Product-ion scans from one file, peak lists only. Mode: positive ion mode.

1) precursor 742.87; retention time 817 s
mz <- c(399.2141, 400.1045, 401.1913, 557.2315, 578.2318, 595.0886, 596.1221, 614.4088, 622.2229, 623.2652, 625.2863, 626.2517, 658.2819, 668.6187, 696.0753, 697.1696, 698.3059, 699.1652, 712.9572, 724.2738, 725.2545, 725.9241)
intensity <- c(363, 614, 213, 344, 181, 220, 361, 237, 194, 264, 290, 211, 160, 175, 221, 180, 302, 204, 176, 647, 999, 176)

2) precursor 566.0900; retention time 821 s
mz <- c(224.0568, 303.2055, 398.1127, 402.9967, 404.0634, 437.3707, 445.2236, 446.1520, 447.4802, 450.1391, 453.3033, 477.3452, 481.1192, 484.2571, 505.2207, 506.1186, 507.3311, 521.3083, 522.2299, 547.2023, 548.2744, 549.2192)
intensity <- c(252, 98, 90, 107, 91, 86, 267, 163, 143, 88, 89, 85, 114, 88, 86, 90, 108, 93, 94, 999, 469, 241)

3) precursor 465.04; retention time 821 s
mz <- c(239.0010, 262.2133, 285.1807, 303.2148, 305.3061, 343.2776, 347.2704, 348.3287, 350.0631, 375.3553, 381.3401, 397.0457, 404.3176, 405.2112, 419.1162, 420.2185, 429.0995, 446.3225, 447.1981, 448.1745, 455.3318, 456.2411)
intensity <- c(55, 32, 30, 92, 42, 29, 36, 26, 30, 27, 56, 28, 33, 87, 166, 54, 25, 332, 999, 152, 74, 26)

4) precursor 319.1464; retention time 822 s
mz <- c(140.0408, 147.1950, 171.1151, 187.1837, 201.2454, 204.1263, 205.1163, 229.1900, 246.0131, 250.2556, 259.2269, 260.2198, 261.2062, 272.0950, 274.1682, 275.1937, 282.2079, 283.2720, 300.1465, 301.1944, 302.2133, 303.2492)
intensity <- c(197, 440, 137, 76, 249, 564, 172, 292, 103, 71, 290, 144, 308, 130, 206, 95, 146, 102, 999, 979, 380, 363)

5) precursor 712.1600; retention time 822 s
mz <- c(369.4063, 504.0261, 527.2542, 543.2764, 548.9415, 582.2013, 583.3571, 591.2134, 592.0925, 595.2021, 596.0976, 597.3340, 621.0205, 622.3860, 649.2847, 650.9883, 652.1246, 667.4957, 692.4427, 693.4360, 694.2744, 695.1314)
intensity <- c(143, 147, 318, 282, 140, 206, 141, 265, 456, 202, 159, 215, 159, 138, 178, 300, 271, 190, 271, 999, 439, 423)

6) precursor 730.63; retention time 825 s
mz <- c(224.1944, 226.1008, 387.2852, 527.1938, 543.0564, 544.2855, 550.1310, 551.1577, 566.2997, 569.2240, 583.1620, 584.2722, 610.0709, 612.2875, 613.3047, 614.2162, 646.0331, 669.8569, 671.2004, 711.3823, 712.2639, 713.3521)
intensity <- c(264, 493, 399, 344, 271, 263, 258, 282, 282, 280, 380, 461, 345, 269, 226, 259, 227, 367, 337, 720, 999, 809)

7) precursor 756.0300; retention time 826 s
mz <- c(251.1319, 413.1372, 414.2037, 473.2168, 527.2866, 543.4980, 570.1305, 608.1227, 609.1401, 625.7585, 635.0542, 636.1283, 639.2368, 641.4195, 695.3583, 696.2932, 709.0090, 711.2985, 712.4655, 737.2712, 738.2941, 739.3058)
intensity <- c(144, 343, 227, 183, 202, 182, 268, 281, 292, 202, 194, 218, 149, 177, 255, 179, 265, 281, 225, 691, 999, 265)

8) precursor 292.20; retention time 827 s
mz <- c(140.1080, 141.0530, 156.1614, 159.1445, 173.1227, 201.2326, 203.1552, 207.0202, 223.1475, 231.0693, 245.1530, 246.2083, 247.2109, 248.2269, 249.3047, 273.1697, 274.1461, 275.1947, 276.2560, 282.1555, 282.7680, 285.9031)
intensity <- c(104, 44, 106, 54, 120, 37, 59, 220, 102, 77, 60, 50, 278, 60, 49, 308, 235, 999, 50, 63, 127, 75)

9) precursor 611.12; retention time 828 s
mz <- c(212.9264, 229.8993, 355.2220, 364.1950, 367.1873, 382.2626, 405.1669, 421.0814, 448.2694, 449.3396, 463.0722, 464.1109, 482.4570, 490.2700, 495.3092, 496.2822, 526.0006, 566.2838, 575.2629, 592.2007, 593.2856, 594.3059)
intensity <- c(145, 129, 128, 149, 160, 133, 155, 279, 299, 154, 149, 157, 151, 154, 135, 157, 222, 229, 157, 877, 999, 182)

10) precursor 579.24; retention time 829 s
mz <- c(416.2616, 431.1915, 432.0921, 448.3107, 449.1993, 450.2317, 458.2890, 463.2692, 465.3464, 488.2616, 495.0925, 504.2559, 518.3014, 534.1397, 535.2917, 536.2850, 543.1313, 548.3114, 560.2668, 561.2637, 562.2045, 569.7787)
intensity <- c(203, 137, 133, 158, 188, 124, 147, 135, 124, 127, 132, 118, 143, 263, 153, 135, 142, 161, 999, 553, 568, 139)

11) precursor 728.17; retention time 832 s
mz <- c(223.2176, 224.0957, 385.1135, 386.2401, 445.1914, 446.1316, 500.2714, 543.1816, 565.2184, 566.2467, 580.2124, 581.0333, 598.2441, 607.0385, 608.2120, 610.9786, 643.9263, 682.1124, 683.2845, 709.2478, 710.2450, 711.3080)
intensity <- c(167, 999, 265, 224, 166, 176, 262, 893, 256, 237, 208, 234, 200, 173, 479, 164, 316, 175, 161, 340, 776, 481)

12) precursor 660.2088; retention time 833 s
mz <- c(246.0470, 262.1172, 436.9628, 452.9869, 469.0063, 474.2280, 512.3197, 513.1510, 530.2990, 531.3987, 538.9663, 541.1032, 543.1776, 544.3371, 585.1762, 599.2705, 600.2949, 615.2848, 616.6371, 641.1757, 642.2812, 643.3461)
intensity <- c(241, 694, 230, 999, 153, 90, 178, 106, 150, 133, 195, 102, 412, 196, 92, 159, 121, 163, 89, 641, 777, 290)

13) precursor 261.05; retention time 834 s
mz <- c(147.1210, 171.1422, 172.1483, 173.1770, 175.0983, 180.1650, 189.2285, 193.1536, 198.1783, 199.2389, 200.2237, 201.1977, 214.1138, 215.1751, 216.1656, 217.1274, 224.2038, 226.2289, 227.1693, 242.1550, 243.1543, 244.1175)
intensity <- c(248, 81, 123, 342, 36, 35, 84, 104, 38, 96, 52, 168, 62, 124, 76, 111, 51, 38, 44, 725, 919, 999)

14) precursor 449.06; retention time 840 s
mz <- c(156.1288, 163.0572, 222.9538, 246.0889, 261.9653, 264.1022, 283.0967, 301.1228, 329.0899, 330.1634, 331.2246, 332.1665, 343.0305, 365.1670, 381.0758, 389.1013, 402.9864, 412.1440, 430.2567, 431.2873, 432.2708)
intensity <- c(39, 43, 687, 27, 41, 34, 20, 21, 36, 26, 43, 35, 20, 117, 611, 22, 999, 26, 163, 347, 61)

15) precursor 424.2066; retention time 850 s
mz <- c(176.1926, 232.1607, 233.2364, 234.2671, 250.1380, 251.1784, 252.2395, 372.1419, 373.2289, 390.1941, 391.2480, 407.2514, 408.2802, 409.2331)
intensity <- c(22, 91, 157, 32, 378, 585, 54, 96, 25, 57, 61, 459, 999, 131)

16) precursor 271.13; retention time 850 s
mz <- c(136.1684, 138.1251, 156.0940, 165.1422, 182.0613, 183.2112, 200.1024, 201.2580, 207.1814, 211.2259, 212.1563, 213.1602, 224.0644, 225.0816, 227.1458, 253.2135, 254.1633, 255.2780)
intensity <- c(60, 25, 54, 58, 999, 24, 678, 25, 43, 263, 47, 21, 29, 110, 44, 317, 113, 27)

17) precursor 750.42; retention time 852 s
mz <- c(245.9278, 407.2403, 408.1845, 425.1758, 528.1091, 543.1104, 544.1331, 588.1568, 602.0404, 603.1465, 622.1301, 629.3846, 630.0422, 633.4948, 665.1846, 689.9581, 703.9446, 705.1278, 706.1490, 731.2521, 732.2411, 733.3075)
intensity <- c(999, 120, 222, 103, 104, 142, 109, 102, 283, 132, 117, 103, 595, 134, 117, 648, 142, 160, 113, 431, 613, 294)

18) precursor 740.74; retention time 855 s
mz <- c(236.1889, 398.1357, 399.1173, 525.4360, 527.3478, 593.3228, 594.2368, 607.3025, 617.9800, 620.2495, 623.2354, 626.3101, 627.4088, 656.0414, 681.2730, 694.1675, 696.1422, 697.2756, 721.4564, 722.2988, 723.3204, 724.4032)
intensity <- c(223, 254, 295, 266, 265, 308, 222, 218, 789, 263, 227, 263, 217, 239, 237, 213, 231, 246, 728, 999, 870, 271)

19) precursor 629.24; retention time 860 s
mz <- c(246.0473, 421.1243, 426.0492, 437.0544, 449.2658, 466.2180, 467.2454, 481.0615, 482.4063, 500.2134, 508.2751, 509.2491, 513.2057, 544.1552, 567.4554, 568.2338, 569.1494, 584.8436, 592.4950, 610.1738, 611.1866, 612.1247)
intensity <- c(113, 314, 116, 401, 148, 115, 200, 455, 116, 152, 126, 161, 128, 134, 119, 125, 274, 253, 130, 999, 647, 229)

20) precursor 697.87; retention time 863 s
mz <- c(429.2108, 500.2038, 522.3633, 527.2413, 528.2712, 549.1198, 550.0988, 551.0388, 567.5710, 568.3124, 576.1819, 577.1198, 580.3534, 581.3896, 582.1901, 623.2222, 637.3264, 652.6168, 678.2755, 679.2548, 680.2449, 681.2474)
intensity <- c(132, 47, 54, 999, 153, 77, 132, 75, 51, 73, 88, 77, 62, 81, 45, 45, 87, 75, 174, 230, 97, 63)

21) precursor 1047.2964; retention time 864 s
mz <- c(543.2090, 607.1813, 649.1299, 650.1643, 709.6586, 801.9500, 839.8271, 842.1774, 847.1836, 875.6862, 901.7396, 931.7106, 935.8531, 998.2710, 1000.7498, 1002.0016, 1003.3181, 1016.6105, 1027.6212, 1028.7592, 1029.8077, 1033.5029)
intensity <- c(999, 239, 276, 297, 212, 321, 350, 217, 214, 244, 220, 216, 234, 213, 322, 285, 214, 229, 250, 494, 286, 213)

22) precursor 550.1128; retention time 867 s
mz <- c(207.1644, 208.0771, 388.1825, 402.2292, 419.1916, 421.2182, 429.2583, 430.1822, 432.1426, 433.0673, 434.2250, 461.0321, 464.9745, 489.1834, 490.0594, 502.8625, 505.2123, 514.3004, 531.2521, 532.2533, 533.1953, 540.2275)
intensity <- c(631, 999, 76, 171, 199, 78, 262, 404, 135, 91, 86, 75, 123, 143, 120, 126, 123, 111, 578, 388, 202, 106)

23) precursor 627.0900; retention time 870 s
mz <- c(383.0416, 420.9781, 437.0497, 446.2148, 447.2522, 464.2884, 465.1914, 479.2478, 480.1120, 497.2830, 498.3444, 507.2182, 511.2936, 512.2656, 528.2987, 542.0016, 543.1569, 580.2030, 583.1836, 608.3381, 609.3281, 610.3550)
intensity <- c(195, 203, 333, 230, 305, 535, 166, 252, 188, 177, 164, 142, 131, 245, 131, 191, 226, 165, 155, 999, 874, 293)

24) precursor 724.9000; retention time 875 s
mz <- c(381.1008, 382.1309, 383.1147, 462.2253, 534.7844, 545.0724, 577.1990, 578.2052, 602.0182, 604.1780, 605.1991, 608.3606, 640.0217, 641.0681, 664.2007, 665.1310, 677.9730, 680.3862, 705.4978, 706.2823, 707.2432, 708.2318)
intensity <- c(321, 438, 186, 95, 108, 121, 204, 164, 310, 169, 124, 187, 100, 134, 91, 100, 115, 97, 134, 448, 999, 285)

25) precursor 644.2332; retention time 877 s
mz <- c(246.0762, 262.0391, 432.8841, 437.0333, 453.0282, 457.1642, 484.5448, 496.1224, 497.0994, 513.2037, 514.3497, 515.2571, 523.2527, 527.1378, 528.2935, 554.9482, 583.0909, 599.3015, 601.3317, 625.3010, 626.2676, 627.1512)
intensity <- c(329, 316, 107, 662, 408, 105, 115, 121, 207, 117, 159, 179, 136, 117, 226, 115, 114, 218, 132, 999, 715, 340)

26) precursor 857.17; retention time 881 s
mz <- c(514.2302, 575.2462, 632.9012, 686.3008, 691.3300, 709.1412, 710.1529, 711.2759, 724.6027, 738.7075, 739.4791, 740.3496, 742.4583, 767.1512, 797.3842, 810.0222, 810.9766, 833.1501, 837.6490, 838.5796, 839.4554, 840.2389)
intensity <- c(436, 236, 213, 261, 246, 252, 368, 395, 466, 208, 211, 287, 324, 217, 228, 301, 360, 242, 307, 999, 697, 937)

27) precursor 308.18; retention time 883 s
mz <- c(140.1776, 156.1954, 175.0896, 190.2368, 192.1000, 195.1824, 222.2826, 234.2057, 247.0822, 248.0121, 261.2085, 262.1959, 263.2765, 265.1290, 272.1991, 277.1054, 284.3395, 289.1047, 290.1347, 291.1223, 298.1679, 298.9407)
intensity <- c(167, 95, 246, 96, 253, 105, 95, 113, 160, 104, 138, 112, 325, 299, 244, 196, 266, 999, 872, 359, 169, 273)

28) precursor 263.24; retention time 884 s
mz <- c(116.1566, 118.1516, 129.1622, 146.0942, 147.1146, 173.1472, 174.0559, 175.0515, 195.0999, 198.1332, 199.1988, 203.1426, 216.2460, 217.1985, 218.1657, 219.2024, 220.1526, 226.0952, 227.1829, 244.1563, 245.1968, 246.2278)
intensity <- c(61, 951, 169, 154, 205, 55, 51, 59, 45, 73, 67, 91, 47, 155, 53, 73, 68, 245, 108, 612, 999, 202)

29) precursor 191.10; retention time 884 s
mz <- c(113.1244, 118.1148, 122.9432, 129.1482, 130.0999, 147.1242, 172.1562, 173.1192, 174.0710, 175.1586)
intensity <- c(85, 23, 372, 54, 114, 46, 295, 999, 371, 59)

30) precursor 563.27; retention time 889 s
mz <- c(213.0605, 400.0627, 407.3946, 415.1916, 416.2322, 427.2577, 442.1246, 445.2932, 446.0459, 449.3996, 488.2813, 490.2804, 502.2957, 503.1077, 504.3482, 519.2251, 520.1422, 528.3712, 544.2533, 545.3461, 546.1919, 547.2828)
intensity <- c(77, 92, 79, 81, 67, 80, 74, 73, 68, 86, 80, 73, 101, 82, 74, 96, 158, 67, 430, 463, 999, 122)

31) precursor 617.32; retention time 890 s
mz <- c(430.9574, 446.3043, 469.2201, 470.2217, 484.2568, 485.2093, 487.2393, 488.1924, 499.1919, 502.1132, 532.0530, 556.4073, 557.2328, 558.2047, 572.1729, 573.2313, 581.3873, 586.0414, 594.9352, 598.2855, 599.2618, 600.2292)
intensity <- c(380, 166, 403, 140, 113, 129, 173, 124, 187, 139, 112, 219, 222, 120, 165, 153, 151, 125, 122, 999, 764, 240)

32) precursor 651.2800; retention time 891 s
mz <- c(328.0735, 367.9893, 421.2352, 445.1570, 463.9195, 477.3237, 487.4851, 488.2513, 503.1786, 504.1843, 521.4415, 535.3058, 536.3160, 537.1971, 551.4179, 590.4706, 606.2941, 607.1334, 615.4430, 632.2241, 633.2165, 634.2021)
intensity <- c(169, 166, 166, 190, 165, 161, 169, 195, 416, 185, 192, 166, 185, 200, 165, 168, 237, 164, 173, 999, 778, 477)

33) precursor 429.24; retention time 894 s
mz <- c(156.1406, 246.1421, 272.2662, 292.3647, 300.2511, 311.2111, 328.2183, 339.2625, 340.2273, 359.9626, 367.2188, 368.1548, 369.1551, 382.0941, 384.2276, 385.1935, 386.2324, 410.2012, 411.1918, 412.1510, 419.1653, 420.0819)
intensity <- c(100, 92, 109, 110, 126, 128, 257, 108, 106, 116, 126, 311, 120, 117, 150, 999, 90, 859, 970, 452, 126, 128)

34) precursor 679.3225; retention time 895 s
mz <- c(261.9781, 453.1246, 471.1934, 487.2121, 492.1170, 498.1135, 507.4294, 550.4464, 561.4293, 562.2971, 563.1949, 565.3590, 589.0347, 594.0032, 594.9372, 619.0927, 634.2997, 635.2643, 636.2388, 660.1729, 661.2358, 662.1378)
intensity <- c(296, 228, 500, 238, 197, 204, 321, 195, 218, 285, 199, 201, 363, 283, 241, 264, 293, 210, 204, 999, 954, 495)

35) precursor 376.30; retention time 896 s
mz <- c(140.1765, 147.1161, 156.1040, 228.2885, 229.9852, 231.1095, 243.2392, 244.2936, 248.1977, 257.0027, 258.2654, 260.2909, 262.2760, 286.3333, 315.1650, 316.8915, 331.1970, 339.2488, 345.2482, 357.1864, 358.2487, 359.2932)
intensity <- c(97, 74, 92, 86, 999, 87, 70, 116, 77, 99, 576, 131, 82, 71, 196, 92, 152, 90, 176, 796, 498, 410)

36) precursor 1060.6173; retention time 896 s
mz <- c(479.3214, 610.4070, 708.5791, 709.4647, 710.5439, 723.4381, 724.5991, 744.5121, 815.7799, 816.5458, 817.5250, 830.5121, 946.6072, 947.5171, 948.6476, 961.6556, 988.6395, 989.7648, 1032.7034, 1041.5544, 1042.6385, 1043.6835)
intensity <- c(233, 153, 237, 195, 154, 594, 301, 192, 364, 999, 397, 240, 141, 446, 222, 144, 227, 212, 188, 164, 334, 135)

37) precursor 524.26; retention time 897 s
mz <- c(180.1370, 353.1868, 361.2391, 376.1318, 377.1119, 401.1190, 403.1801, 409.0121, 411.0691, 433.2239, 439.2327, 443.4335, 463.1747, 467.2234, 479.2035, 480.1570, 487.2349, 505.2203, 506.2467, 507.2138, 514.1206, 515.0756)
intensity <- c(257, 184, 193, 172, 188, 214, 242, 179, 149, 140, 151, 197, 168, 231, 244, 187, 165, 999, 718, 201, 449, 379)

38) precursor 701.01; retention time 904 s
mz <- c(493.2717, 513.2883, 524.5109, 552.6344, 553.3359, 568.3079, 570.2346, 571.3647, 580.3275, 581.1294, 584.3222, 585.4562, 587.3203, 628.2750, 640.2745, 641.3821, 655.1398, 656.1986, 681.3765, 682.2477, 683.2306, 684.4465)
intensity <- c(187, 185, 209, 183, 226, 263, 593, 315, 204, 286, 209, 236, 213, 241, 269, 203, 250, 327, 792, 734, 999, 385)

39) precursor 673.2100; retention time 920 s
mz <- c(348.2661, 467.0553, 485.1727, 487.0636, 509.3879, 510.1907, 512.0927, 544.1124, 563.8583, 587.9283, 598.2081, 610.3047, 612.0401, 612.8466, 613.9884, 627.1050, 628.1862, 629.2308, 638.0728, 654.3585, 655.3724, 656.0956)
intensity <- c(114, 109, 112, 151, 106, 456, 148, 107, 118, 112, 106, 184, 158, 148, 138, 109, 167, 147, 110, 999, 438, 364)

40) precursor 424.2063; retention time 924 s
mz <- c(176.1961, 232.2019, 233.2511, 250.1927, 251.1992, 348.2528, 371.2646, 372.2380, 389.2097, 390.1862, 406.2363, 407.2777, 408.2757)
intensity <- c(24, 202, 37, 825, 72, 20, 114, 30, 39, 70, 310, 999, 121)

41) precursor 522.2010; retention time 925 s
mz <- c(180.1862, 331.2596, 359.2241, 360.1863, 374.1850, 375.2312, 401.1339, 402.1252, 404.2785, 431.1625, 436.9518, 453.0531, 461.2246, 477.5546, 478.3008, 485.2617, 486.2257, 503.3235, 504.2469, 505.2482, 512.2115, 513.0040)
intensity <- c(243, 229, 171, 177, 216, 250, 335, 203, 180, 178, 541, 195, 305, 189, 205, 216, 204, 861, 999, 389, 182, 187)

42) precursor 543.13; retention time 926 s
mz <- c(293.1106, 363.2050, 381.1677, 396.3181, 406.2191, 409.1014, 410.1461, 427.3141, 429.3861, 444.2433, 445.2166, 458.0722, 469.2618, 481.9159, 496.0469, 497.0535, 499.3689, 506.3057, 507.3258, 524.1938, 525.1984, 526.1909)
intensity <- c(159, 86, 79, 40, 73, 411, 105, 44, 53, 999, 238, 51, 44, 42, 46, 66, 59, 75, 42, 301, 348, 71)

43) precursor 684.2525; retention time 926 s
mz <- c(341.1221, 456.3380, 481.0972, 504.2673, 505.3530, 515.0737, 527.2474, 535.9569, 537.1089, 554.3560, 565.2601, 566.3222, 568.3791, 594.1711, 599.1272, 637.3662, 639.2094, 640.2634, 641.2066, 665.2214, 666.2007, 667.2809)
intensity <- c(271, 160, 224, 606, 171, 150, 244, 511, 617, 199, 238, 198, 295, 163, 230, 184, 291, 168, 162, 525, 999, 644)

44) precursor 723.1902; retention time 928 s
mz <- c(380.0465, 381.1366, 500.1840, 527.2308, 560.1119, 575.1608, 576.2352, 577.3381, 603.1378, 605.2104, 606.1142, 607.2020, 638.0837, 639.0033, 663.1582, 675.9122, 678.4052, 679.1581, 704.3336, 705.3524, 706.1967, 707.2887)
intensity <- c(225, 703, 310, 215, 201, 235, 247, 204, 277, 311, 200, 225, 290, 238, 223, 319, 192, 248, 999, 724, 580, 377)

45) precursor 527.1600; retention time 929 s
mz <- c(185.2044, 203.1954, 305.1763, 347.1681, 348.2092, 365.1765, 366.2774, 393.2099, 407.2144, 428.2257, 429.2852, 467.1855, 468.2233, 508.1377, 509.2130, 510.2270)
intensity <- c(44, 36, 62, 889, 101, 999, 121, 46, 47, 118, 28, 563, 96, 33, 284, 62)

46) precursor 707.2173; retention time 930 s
mz <- c(363.9297, 365.1492, 484.1377, 500.1885, 503.0660, 525.9819, 544.1493, 560.1183, 586.1835, 589.1178, 590.3386, 591.2079, 592.2707, 621.9807, 646.0734, 647.0963, 660.0015, 663.2258, 687.5042, 688.3743, 689.2528, 690.2019)
intensity <- c(440, 999, 187, 253, 193, 325, 279, 197, 314, 259, 231, 448, 214, 227, 466, 233, 232, 278, 304, 537, 759, 556)

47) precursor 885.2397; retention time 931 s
mz <- c(541.4586, 542.1459, 543.2375, 616.9518, 734.2755, 737.2742, 738.1362, 752.2563, 764.2504, 766.9851, 768.4218, 770.3490, 799.8655, 824.2926, 839.0266, 840.1000, 841.4178, 848.2450, 865.3595, 866.2286, 867.3577, 868.4211)
intensity <- c(159, 389, 999, 182, 207, 211, 187, 153, 310, 327, 239, 224, 261, 174, 243, 215, 264, 176, 154, 719, 772, 346)

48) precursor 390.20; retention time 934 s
mz <- c(140.0778, 210.1682, 215.1264, 230.1260, 232.1127, 233.1190, 243.2415, 246.0325, 270.2495, 272.3260, 273.1900, 274.2226, 306.0471, 330.2125, 345.1175, 346.0914, 347.1931, 354.1749, 371.1674, 372.1300, 373.0871, 374.0118)
intensity <- c(126, 111, 390, 226, 270, 308, 137, 121, 129, 343, 710, 164, 164, 120, 175, 140, 126, 106, 562, 857, 999, 119)

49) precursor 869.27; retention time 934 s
mz <- c(446.3611, 487.5770, 526.0321, 527.1902, 645.2491, 662.1288, 689.2079, 696.1815, 706.4496, 707.2903, 749.4155, 752.2278, 784.6204, 793.9807, 807.4026, 808.4281, 809.2350, 826.2643, 832.3574, 850.2404, 851.3553, 852.2588)
intensity <- c(87, 93, 275, 999, 108, 143, 110, 123, 122, 90, 93, 178, 88, 143, 154, 200, 217, 100, 102, 150, 276, 496)

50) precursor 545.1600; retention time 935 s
mz <- c(365.2556, 378.1578, 380.1400, 383.2540, 397.1440, 398.2072, 399.2049, 411.2314, 427.1841, 430.3219, 437.4380, 446.2524, 447.1845, 460.0703, 461.0558, 470.9998, 498.0360, 499.0724, 501.3089, 526.2068, 527.2599, 528.2417)
intensity <- c(999, 94, 139, 86, 191, 159, 92, 161, 124, 111, 128, 329, 150, 123, 111, 81, 180, 148, 98, 415, 357, 440)

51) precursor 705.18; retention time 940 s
mz <- c(362.2609, 525.2822, 542.4176, 543.3652, 557.3000, 558.2413, 572.3104, 582.1212, 584.7377, 586.1965, 587.3212, 589.0834, 619.9376, 630.0936, 645.0834, 660.2232, 661.2762, 668.2068, 685.4961, 686.3292, 687.2328, 688.2551)
intensity <- c(231, 209, 162, 406, 141, 152, 160, 224, 171, 194, 196, 168, 148, 127, 426, 245, 140, 188, 378, 624, 999, 324)

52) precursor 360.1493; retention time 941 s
mz <- c(129.1743, 156.0549, 175.2136, 214.1227, 222.9458, 229.9837, 231.2737, 242.2278, 243.1473, 244.2155, 245.2826, 246.2483, 299.2249, 300.1138, 313.0927, 315.2195, 317.1902, 323.7433, 341.2002, 342.2109, 343.1529, 344.1589)
intensity <- c(82, 400, 95, 394, 209, 89, 101, 127, 81, 302, 136, 189, 320, 85, 155, 129, 178, 106, 999, 518, 391, 125)

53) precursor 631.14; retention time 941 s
mz <- c(363.9542, 421.2169, 423.1324, 445.1641, 468.1482, 482.9440, 484.1513, 493.4948, 499.2850, 501.2206, 510.2250, 515.2710, 568.3394, 569.5988, 570.2228, 572.3103, 584.2074, 586.2581, 587.2839, 612.2739, 613.2062, 614.1438)
intensity <- c(119, 108, 142, 116, 171, 333, 251, 141, 113, 111, 116, 175, 125, 110, 219, 108, 109, 185, 184, 999, 548, 374)

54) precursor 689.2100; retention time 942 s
mz <- c(347.1545, 348.1097, 365.1741, 467.1847, 509.2131, 510.2250, 527.2810, 528.2621, 569.1490, 629.2722, 630.3356, 670.1263, 671.2809, 672.2881)
intensity <- c(229, 22, 184, 63, 999, 98, 728, 68, 109, 718, 94, 53, 203, 20)

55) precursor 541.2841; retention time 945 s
mz <- c(237.2487, 361.0575, 394.1462, 409.2978, 412.2216, 420.1130, 425.2298, 427.3100, 444.2564, 456.0012, 456.9950, 479.2102, 480.2136, 481.0746, 495.1386, 496.1519, 497.2502, 522.2833, 523.2716, 524.2659, 525.4132, 531.7061)
intensity <- c(147, 169, 150, 150, 139, 139, 123, 150, 440, 223, 122, 122, 126, 206, 142, 143, 157, 754, 999, 375, 123, 141)

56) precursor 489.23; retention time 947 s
mz <- c(281.1009, 341.2104, 342.1592, 353.0732, 368.1880, 369.1270, 371.2706, 399.2477, 404.0588, 405.1576, 414.1378, 420.2822, 421.1960, 428.3663, 429.2292, 443.1214, 444.2577, 445.2551, 470.2750, 471.2619, 472.2037, 480.0156)
intensity <- c(193, 188, 199, 170, 185, 157, 579, 157, 277, 233, 199, 196, 255, 179, 163, 162, 226, 196, 871, 999, 214, 165)

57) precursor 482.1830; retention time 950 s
mz <- c(140.0396, 159.0171, 302.9863, 319.3293, 320.3314, 321.0943, 330.0851, 383.2422, 396.9911, 397.9850, 414.1018, 421.1230, 422.3321, 423.0970, 435.1357, 437.2546, 438.1834, 447.1884, 463.1667, 464.1799, 465.1639, 472.5779)
intensity <- c(332, 160, 287, 196, 209, 426, 246, 170, 174, 383, 184, 173, 160, 727, 166, 180, 266, 223, 852, 999, 745, 182)

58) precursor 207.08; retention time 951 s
mz <- c(86.0917, 117.9087, 123.0072, 147.1319, 149.0469, 160.9641, 161.9625, 162.7962, 171.1514, 179.1459, 184.2126, 186.1142, 188.1741, 189.0968, 190.0517, 197.1981, 198.2554)
intensity <- c(41, 22, 999, 133, 34, 40, 96, 414, 42, 78, 33, 71, 133, 651, 137, 89, 23)

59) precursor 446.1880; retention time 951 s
mz <- c(262.0745, 328.2067, 330.2525, 411.2814, 428.4993, 429.4538, 430.3620)
intensity <- c(27, 58, 153, 30, 162, 999, 70)

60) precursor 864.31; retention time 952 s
mz <- c(359.1653, 460.8735, 521.1036, 522.1200, 678.1801, 690.3093, 716.1011, 717.0520, 735.3843, 743.8236, 745.0454, 746.3904, 748.2429, 779.9325, 790.9285, 803.2556, 804.2485, 819.2374, 820.1543, 845.3192, 846.3079, 847.2877)
intensity <- c(318, 273, 581, 250, 268, 419, 315, 279, 332, 260, 266, 305, 249, 288, 260, 296, 302, 348, 404, 891, 900, 999)

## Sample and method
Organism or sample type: Bacillus
Acquired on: LTQ FT
Preparation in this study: Bacterial colonies on agar sampled directly by nanospray desorption electrospray ionisation (nanoDESI) MS/MS on an LTQ FT instrument.
Study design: Bacterial colonies of many Bacillus and Pseudomonas strains were analysed by nanoDESI MS/MS to build a molecular network of their metabolites. The design compares strains across two genera without treatments.
Material: bacterial colony
Method: nanoDESI LTQ FT
Dataset: MS/MS networking guided analysis of molecule and gene cluster families - Figure 1
